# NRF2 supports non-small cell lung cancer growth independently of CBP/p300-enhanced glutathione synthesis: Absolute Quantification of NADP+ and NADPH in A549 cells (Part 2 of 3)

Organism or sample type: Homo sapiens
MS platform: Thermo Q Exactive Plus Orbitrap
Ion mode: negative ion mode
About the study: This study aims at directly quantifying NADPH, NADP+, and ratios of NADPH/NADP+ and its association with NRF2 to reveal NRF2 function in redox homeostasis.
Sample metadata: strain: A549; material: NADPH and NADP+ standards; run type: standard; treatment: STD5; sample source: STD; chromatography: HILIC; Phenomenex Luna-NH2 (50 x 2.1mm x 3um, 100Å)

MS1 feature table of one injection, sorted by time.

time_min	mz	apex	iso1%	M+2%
0.67	118.993	7.6e4	-	-
0.67	287.223	7.3e4	-	-
0.67	225.149	7.0e4	-	-
0.67	277.181	6.3e4	-	-
0.67	329.234	6.1e4	-	-
0.67	185.155	5.9e4	-	-
0.67	237.150	5.4e4	-	-
0.67	281.176	5.3e4	-	-
0.67	311.150	5.1e4	-	-
0.67	267.160	4.9e4	-	-
0.67	187.134	4.9e4	-	-
0.67	574.967	4.8e4	-	-
0.67	237.114	4.3e4	-	-
0.67	98.949	6.1e5	-	-
0.67	164.003	4.3e5	-	-
0.67	286.081	4.1e5	11	-
0.67	96.960	4.0e5	-	-
0.67	211.098	2.9e5	-	-
0.67	213.150	2.3e5	-	-
0.67	143.108	2.0e5	-	-
0.67	100.946	1.8e5	-	-
0.67	214.051	1.8e5	-	-
0.67	149.969	1.8e5	-	-
0.67	105.961	1.7e5	-	-
0.67	253.145	1.6e5	-	-
0.67	241.146	1.6e5	-	-
0.67	187.018	1.5e5	-	-
0.67	382.013	1.4e5	-	-
0.67	160.008	1.4e5	-	-
0.67	199.134	1.2e5	-	-
0.67	194.989	1.2e5	-	-
0.67	211.134	8.9e4	-	-
0.67	227.129	8.6e4	-	-
0.67	247.061	8.1e4	-	-
0.67	223.134	6.8e4	-	-
0.67	273.135	6.7e4	-	-
0.67	229.145	6.4e4	-	-
0.67	238.994	6.4e4	-	-
0.67	215.165	6.3e4	-	-
0.67	213.077	6.3e4	-	-
